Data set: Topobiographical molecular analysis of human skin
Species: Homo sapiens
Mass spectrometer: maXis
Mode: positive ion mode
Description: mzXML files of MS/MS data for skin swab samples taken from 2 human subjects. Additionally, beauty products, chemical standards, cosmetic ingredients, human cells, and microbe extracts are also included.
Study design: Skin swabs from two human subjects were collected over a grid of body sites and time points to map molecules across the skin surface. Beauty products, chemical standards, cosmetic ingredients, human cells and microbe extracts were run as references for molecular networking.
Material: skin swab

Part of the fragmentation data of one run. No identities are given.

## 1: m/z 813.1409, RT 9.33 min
m/z 811.619; y 10 / m/z 811.118; y 33 / m/z 810.620; y 71 / m/z 810.117; y 100 / m/z 809.615; y 80 / m/z 233.171; y 8 / m/z 231.194; y 12 / m/z 173.154; y 25 / m/z 117.091; y 7 / m/z 115.111; y 14

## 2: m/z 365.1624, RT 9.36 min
m/z 243.098; y 100 / m/z 192.947; y 38 / m/z 139.916; y 35

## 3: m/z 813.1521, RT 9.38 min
m/z 811.623; y 16 / m/z 811.126; y 38 / m/z 810.617; y 66 / m/z 810.118; y 100 / m/z 809.613; y 82 / m/z 601.423; y 5 / m/z 233.175; y 6 / m/z 173.154; y 21 / m/z 117.090; y 11 / m/z 115.111; y 14

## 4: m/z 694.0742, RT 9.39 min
m/z 692.560; y 79 / m/z 691.508; y 74 / m/z 686.035; y 100 / m/z 685.530; y 66 / m/z 685.021; y 89 / m/z 520.911; y 71 / m/z 310.233; y 66 / m/z 283.256; y 63 / m/z 174.155; y 82 / m/z 173.156; y 95

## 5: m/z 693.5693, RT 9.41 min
m/z 686.021; y 79 / m/z 685.519; y 78 / m/z 685.018; y 94 / m/z 311.290; y 33 / m/z 309.289; y 39 / m/z 231.195; y 38 / m/z 173.152; y 74 / m/z 157.124; y 43 / m/z 117.090; y 100 / m/z 115.110; y 64

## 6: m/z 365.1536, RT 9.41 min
m/z 243.099; y 92 / m/z 184.886; y 100 / m/z 129.989; y 75

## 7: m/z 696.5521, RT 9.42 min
m/z 695.035; y 15 / m/z 694.536; y 33 / m/z 694.034; y 65 / m/z 693.532; y 100 / m/z 685.513; y 9 / m/z 685.019; y 9 / m/z 387.281; y 5 / m/z 231.193; y 5 / m/z 173.153; y 11 / m/z 115.112; y 9

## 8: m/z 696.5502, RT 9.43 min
m/z 695.036; y 20 / m/z 694.535; y 41 / m/z 694.033; y 88 / m/z 693.533; y 100 / m/z 686.022; y 4 / m/z 685.515; y 11 / m/z 685.018; y 7 / m/z 233.176; y 5 / m/z 173.153; y 12 / m/z 115.111; y 4

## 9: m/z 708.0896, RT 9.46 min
m/z 706.466; y 28 / m/z 704.990; y 27 / m/z 704.494; y 27 / m/z 703.996; y 24 / m/z 366.140; y 50 / m/z 365.133; y 100 / m/z 284.814; y 27 / m/z 283.266; y 25 / m/z 227.199; y 57 / m/z 173.152; y 26

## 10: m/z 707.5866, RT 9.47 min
m/z 704.998; y 99 / m/z 704.497; y 96 / m/z 704.001; y 72 / m/z 699.051; y 45 / m/z 692.671; y 33 / m/z 551.325; y 33 / m/z 366.136; y 70 / m/z 365.135; y 100 / m/z 227.201; y 49 / m/z 173.155; y 41

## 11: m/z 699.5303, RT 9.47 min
m/z 698.015; y 4 / m/z 697.514; y 21 / m/z 697.012; y 46 / m/z 696.510; y 100 / m/z 696.010; y 58 / m/z 695.530; y 2 / m/z 687.997; y 3 / m/z 231.196; y 2 / m/z 173.154; y 6 / m/z 115.110; y 5

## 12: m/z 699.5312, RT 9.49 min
m/z 698.019; y 6 / m/z 697.514; y 18 / m/z 697.013; y 66 / m/z 696.512; y 100 / m/z 696.011; y 73 / m/z 687.990; y 4 / m/z 429.282; y 3 / m/z 231.195; y 2 / m/z 173.154; y 6 / m/z 115.111; y 4

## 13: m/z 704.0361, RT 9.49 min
m/z 701.541; y 40 / m/z 700.993; y 60 / m/z 700.505; y 100 / m/z 699.988; y 91 / m/z 365.135; y 97 / m/z 337.290; y 34 / m/z 231.193; y 35 / m/z 192.955; y 34 / m/z 173.152; y 62 / m/z 117.089; y 50

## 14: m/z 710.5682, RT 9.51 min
m/z 709.052; y 23 / m/z 708.548; y 41 / m/z 708.049; y 82 / m/z 707.979; y 7 / m/z 707.546; y 100 / m/z 706.967; y 16 / m/z 706.470; y 8 / m/z 366.136; y 8 / m/z 365.137; y 14 / m/z 115.112; y 12

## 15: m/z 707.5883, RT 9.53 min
m/z 705.493; y 52 / m/z 705.000; y 77 / m/z 704.493; y 100 / m/z 703.989; y 81 / m/z 551.328; y 24 / m/z 495.261; y 32 / m/z 366.134; y 26 / m/z 365.136; y 67 / m/z 173.154; y 28 / m/z 115.112; y 39

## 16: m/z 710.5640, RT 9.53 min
m/z 709.052; y 10 / m/z 708.549; y 51 / m/z 708.047; y 64 / m/z 707.977; y 9 / m/z 707.545; y 100 / m/z 707.472; y 14 / m/z 706.980; y 9 / m/z 551.326; y 10 / m/z 365.136; y 13 / m/z 115.111; y 8

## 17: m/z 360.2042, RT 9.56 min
m/z 327.272; y 5 / m/z 312.896; y 5 / m/z 277.191; y 6 / m/z 164.077; y 13 / m/z 163.075; y 100 / m/z 123.942; y 4 / m/z 107.969; y 5 / m/z 105.033; y 18

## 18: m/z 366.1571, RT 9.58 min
m/z 179.090; y 100 / m/z 151.097; y 100

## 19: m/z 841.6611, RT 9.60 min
m/z 840.141; y 32 / m/z 839.634; y 58 / m/z 839.138; y 84 / m/z 838.638; y 100 / m/z 405.334; y 11 / m/z 233.178; y 11 / m/z 231.194; y 13 / m/z 173.153; y 18 / m/z 117.089; y 12 / m/z 115.110; y 15

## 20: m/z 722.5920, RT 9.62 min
m/z 720.520; y 100 / m/z 714.548; y 85 / m/z 714.039; y 67 / m/z 231.194; y 90 / m/z 203.164; y 62 / m/z 175.135; y 95 / m/z 173.154; y 95 / m/z 137.108; y 59 / m/z 117.091; y 100 / m/z 115.115; y 77

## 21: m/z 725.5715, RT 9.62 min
m/z 724.060; y 15 / m/z 723.555; y 33 / m/z 723.056; y 100 / m/z 722.555; y 77 / m/z 716.507; y 9 / m/z 233.170; y 7 / m/z 231.194; y 13 / m/z 173.155; y 12 / m/z 117.088; y 9 / m/z 115.113; y 9

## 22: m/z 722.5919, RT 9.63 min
m/z 720.515; y 57 / m/z 720.216; y 70 / m/z 714.536; y 76 / m/z 714.035; y 87 / m/z 233.172; y 100 / m/z 231.196; y 85 / m/z 186.123; y 54 / m/z 185.135; y 57 / m/z 173.152; y 93 / m/z 117.093; y 100

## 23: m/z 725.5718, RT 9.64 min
m/z 724.052; y 13 / m/z 723.551; y 32 / m/z 723.053; y 100 / m/z 722.548; y 53 / m/z 714.536; y 7 / m/z 233.172; y 7 / m/z 173.154; y 12 / m/z 159.136; y 5 / m/z 117.091; y 8 / m/z 115.112; y 5

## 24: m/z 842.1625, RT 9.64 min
m/z 840.642; y 25 / m/z 840.139; y 50 / m/z 839.641; y 69 / m/z 839.136; y 91 / m/z 838.636; y 100 / m/z 619.434; y 8 / m/z 231.192; y 13 / m/z 173.153; y 36 / m/z 117.091; y 13 / m/z 115.111; y 12

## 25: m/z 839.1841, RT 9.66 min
m/z 425.377; y 22 / m/z 405.334; y 34 / m/z 313.199; y 23 / m/z 233.172; y 23 / m/z 231.197; y 25 / m/z 175.131; y 44 / m/z 174.157; y 24 / m/z 173.153; y 100 / m/z 117.090; y 55 / m/z 115.110; y 56

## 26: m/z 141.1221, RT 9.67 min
m/z 139.047; y 37 / m/z 113.087; y 34 / m/z 112.087; y 100 / m/z 98.072; y 23

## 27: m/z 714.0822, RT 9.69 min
m/z 463.365; y 45 / m/z 328.260; y 50 / m/z 298.736; y 42 / m/z 289.237; y 48 / m/z 269.721; y 39 / m/z 243.175; y 35 / m/z 231.195; y 100 / m/z 175.130; y 45 / m/z 173.153; y 81 / m/z 159.137; y 36

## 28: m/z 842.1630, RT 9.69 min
m/z 840.636; y 24 / m/z 840.137; y 35 / m/z 839.636; y 79 / m/z 839.139; y 100 / m/z 838.636; y 83 / m/z 231.196; y 16 / m/z 173.154; y 25 / m/z 117.092; y 21 / m/z 116.115; y 8 / m/z 115.110; y 11

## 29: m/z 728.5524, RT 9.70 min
m/z 727.030; y 6 / m/z 726.535; y 21 / m/z 726.033; y 53 / m/z 725.531; y 100 / m/z 725.030; y 61 / m/z 724.555; y 3 / m/z 717.027; y 4 / m/z 429.282; y 5 / m/z 173.154; y 8 / m/z 115.111; y 3

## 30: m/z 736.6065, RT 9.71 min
m/z 735.025; y 21 / m/z 734.015; y 33 / m/z 733.516; y 100 / m/z 733.007; y 57 / m/z 732.035; y 13 / m/z 729.079; y 13 / m/z 728.052; y 14 / m/z 233.169; y 13 / m/z 173.155; y 18 / m/z 115.111; y 19

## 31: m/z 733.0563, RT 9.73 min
m/z 731.536; y 33 / m/z 730.527; y 26 / m/z 730.015; y 36 / m/z 729.012; y 100 / m/z 728.517; y 27 / m/z 370.793; y 24 / m/z 231.193; y 31 / m/z 173.153; y 33 / m/z 117.091; y 34 / m/z 115.111; y 50

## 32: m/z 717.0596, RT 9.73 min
m/z 715.543; y 19 / m/z 715.036; y 44 / m/z 714.538; y 62 / m/z 714.039; y 100 / m/z 298.739; y 40 / m/z 289.241; y 18 / m/z 231.194; y 32 / m/z 173.153; y 62 / m/z 117.091; y 19 / m/z 115.112; y 21

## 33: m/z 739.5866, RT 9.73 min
m/z 738.074; y 20 / m/z 737.743; y 7 / m/z 737.575; y 61 / m/z 737.069; y 100 / m/z 736.567; y 69 / m/z 736.486; y 18 / m/z 735.991; y 8 / m/z 728.051; y 8 / m/z 174.158; y 9 / m/z 115.112; y 8

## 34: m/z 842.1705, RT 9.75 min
m/z 840.138; y 18 / m/z 839.639; y 45 / m/z 839.137; y 100 / m/z 838.634; y 57 / m/z 838.530; y 6 / m/z 231.197; y 9 / m/z 175.132; y 8 / m/z 173.154; y 14 / m/z 117.090; y 9 / m/z 115.112; y 9

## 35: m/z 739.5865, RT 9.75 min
m/z 738.069; y 19 / m/z 737.574; y 49 / m/z 737.071; y 95 / m/z 737.004; y 15 / m/z 736.569; y 100 / m/z 736.502; y 12 / m/z 736.004; y 18 / m/z 233.174; y 8 / m/z 173.155; y 8 / m/z 115.109; y 11

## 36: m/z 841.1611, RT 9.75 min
m/z 839.639; y 36 / m/z 839.139; y 100 / m/z 838.636; y 81 / m/z 289.237; y 6 / m/z 233.174; y 7 / m/z 231.196; y 7 / m/z 175.132; y 5 / m/z 173.152; y 18 / m/z 117.091; y 7 / m/z 115.112; y 11

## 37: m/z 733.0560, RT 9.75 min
m/z 730.539; y 82 / m/z 729.509; y 69 / m/z 729.019; y 76 / m/z 728.591; y 39 / m/z 728.060; y 39 / m/z 714.556; y 44 / m/z 291.221; y 40 / m/z 175.133; y 37 / m/z 173.153; y 86 / m/z 117.089; y 100

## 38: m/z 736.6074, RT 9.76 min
m/z 735.021; y 39 / m/z 734.522; y 57 / m/z 734.021; y 79 / m/z 733.521; y 100 / m/z 733.018; y 51 / m/z 729.660; y 16 / m/z 728.055; y 44 / m/z 233.176; y 22 / m/z 173.154; y 29 / m/z 115.111; y 17

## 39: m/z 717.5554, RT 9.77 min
m/z 715.548; y 25 / m/z 715.046; y 35 / m/z 714.541; y 80 / m/z 714.040; y 95 / m/z 272.196; y 22 / m/z 270.220; y 22 / m/z 175.131; y 24 / m/z 173.153; y 100 / m/z 117.090; y 22 / m/z 115.111; y 59

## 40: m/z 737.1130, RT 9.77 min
m/z 735.499; y 100 / m/z 735.021; y 26 / m/z 734.528; y 29 / m/z 734.020; y 60 / m/z 733.517; y 47 / m/z 733.019; y 29 / m/z 225.153; y 24 / m/z 175.133; y 33 / m/z 173.154; y 60 / m/z 117.092; y 41

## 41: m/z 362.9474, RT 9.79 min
m/z 361.229; y 36 / m/z 296.898; y 40 / m/z 226.974; y 42 / m/z 226.948; y 64 / m/z 164.078; y 42 / m/z 163.075; y 100 / m/z 158.962; y 71 / m/z 107.966; y 62 / m/z 105.034; y 27

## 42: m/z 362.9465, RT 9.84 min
m/z 249.148; y 23 / m/z 243.099; y 21 / m/z 231.912; y 24 / m/z 226.957; y 37 / m/z 164.081; y 28 / m/z 163.077; y 48 / m/z 158.966; y 100 / m/z 123.938; y 26 / m/z 107.968; y 52 / m/z 105.035; y 46
